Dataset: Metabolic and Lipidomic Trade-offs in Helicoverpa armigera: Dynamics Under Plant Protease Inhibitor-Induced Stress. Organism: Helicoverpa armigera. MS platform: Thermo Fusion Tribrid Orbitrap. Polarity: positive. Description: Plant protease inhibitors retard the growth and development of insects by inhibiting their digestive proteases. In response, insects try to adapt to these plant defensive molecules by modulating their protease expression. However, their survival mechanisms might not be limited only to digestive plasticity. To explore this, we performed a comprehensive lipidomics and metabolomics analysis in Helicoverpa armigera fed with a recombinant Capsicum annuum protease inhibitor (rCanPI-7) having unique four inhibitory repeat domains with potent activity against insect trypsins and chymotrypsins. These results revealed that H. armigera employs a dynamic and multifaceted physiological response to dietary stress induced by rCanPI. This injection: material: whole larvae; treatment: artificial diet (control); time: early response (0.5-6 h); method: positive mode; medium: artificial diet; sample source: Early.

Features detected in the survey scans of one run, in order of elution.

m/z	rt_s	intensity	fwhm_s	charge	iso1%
881.5155	564	2.6e5	21	1	56
859.5336	564	2.0e5	23	1	51
663.4581	564	1.2e5	49	-	-
636.5300	564	9.7e4	21	-	-
890.5502	564	7.6e4	15	-	-
421.3287	564	7.0e4	28	-	-
990.6671	564	6.9e4	9	-	-
615.5387	564	5.4e4	13	-	-
659.4977	564	5.1e4	19	-	-
671.4661	566	3.0e5	15	1	46
653.5345	566	1.3e5	24	1	32
726.5077	566	1.2e5	19	1	60
903.4972	566	1.2e5	23	1	50
632.5246	566	1.0e5	15	-	-
591.4806	566	8.3e4	30	-	-
482.5296	566	8.0e4	9	-	-
724.4905	566	5.9e4	17	-	-
661.5283	567	6.8e5	17	1	40
395.3882	567	5.8e5	13	1	26
677.5464	567	2.6e5	15	1	44
691.4916	567	2.0e5	25	1	45
417.3702	567	1.8e5	13	-	-
511.3278	567	9.9e4	49	-	-
820.6302	567	8.0e4	23	1	50
379.2590	567	8.0e4	23	-	-
961.6750	567	7.6e4	26	1	62
597.4879	567	7.4e4	11	-	-
414.4303	567	7.2e4	17	-	-
647.5373	567	7.0e4	9	-	-
601.5233	567	4.8e4	9	-	-
691.5385	569	5.0e5	14	1	44
766.5385	569	4.5e5	17	1	47
695.5102	569	3.1e5	17	1	50
621.5198	569	2.2e5	28	1	48
596.5152	569	2.2e5	25	-	-
983.7148	569	1.7e5	34	-	-
794.5333	569	1.5e5	25	-	-
280.2350	569	1.3e5	17	-	-
838.6408	569	1.3e5	30	-	-
615.4389	569	1.1e5	28	-	-
689.4344	569	8.3e4	15	-	-
698.4761	569	7.6e4	9	-	-
763.4978	569	5.7e4	8	-	-
623.5442	569	5.6e4	9	-	-
558.4602	569	5.5e4	15	-	-
568.4567	569	5.4e4	11	-	-
555.8556	569	4.7e4	36	-	-
448.4148	569	4.5e4	12	-	-
686.4758	571	5.5e5	14	1	46
627.4597	571	3.1e5	23	1	37
616.4210	571	2.5e5	12	1	30
622.5045	571	2.0e5	28	1	42
709.5733	571	1.9e5	30	1	49
621.3765	571	1.1e5	12	-	-
599.3947	571	8.4e4	8	-	-
678.5669	571	8.3e4	15	-	-
577.4447	571	8.0e4	30	-	-
565.4829	571	5.8e4	15	-	-
708.4588	571	5.6e4	8	-	-
757.4217	571	5.3e4	8	-	-
520.3402	571	4.6e4	23	-	-
976.7452	573	9.1e5	17	1	65
697.5727	573	1.5e5	28	1	56
638.5355	573	5.2e4	25	-	-
762.5281	575	7.3e5	17	1	47
613.4829	575	6.1e5	17	1	57
675.5325	575	5.6e5	17	1	44
750.5045	575	2.2e5	21	-	-
613.6245	575	1.2e5	13	-	-
843.5958	575	8.9e4	28	-	-
782.5697	577	8.2e5	51	-	-
669.4494	577	4.5e5	12	1	39
784.5125	577	4.5e5	26	1	49
981.7006	577	4.4e5	23	1	57
482.4932	577	3.6e5	12	1	33
818.5906	577	2.7e5	19	1	58
703.5385	577	2.7e5	28	1	54
523.4359	577	2.6e5	15	1	33
412.4148	577	2.4e5	12	-	-
405.2746	577	2.4e5	13	-	-
965.7053	577	2.2e5	21	-	-
573.4882	577	2.1e5	15	-	-
676.5515	577	1.9e5	12	-	-
745.5020	577	1.8e5	13	1	47
771.5174	577	1.4e5	15	-	-
787.5698	577	1.4e5	15	-	-
793.4990	577	1.4e5	19	-	-
788.6168	577	9.2e4	30	-	-
731.5546	577	8.2e4	27	-	-
685.5129	579	1.2e6	15	1	43
788.5437	579	8.3e5	19	1	43
512.5331	579	6.8e5	13	-	-
512.5457	579	3.7e5	9	-	-
786.6013	579	3.4e5	47	-	-
515.9600	579	3.2e5	8	-	-
545.4171	579	3.0e5	17	-	-
605.4766	579	2.8e5	43	-	-
540.4620	579	2.8e5	26	1	39
549.4514	579	2.7e5	21	-	-
533.4565	579	2.7e5	10	-	-
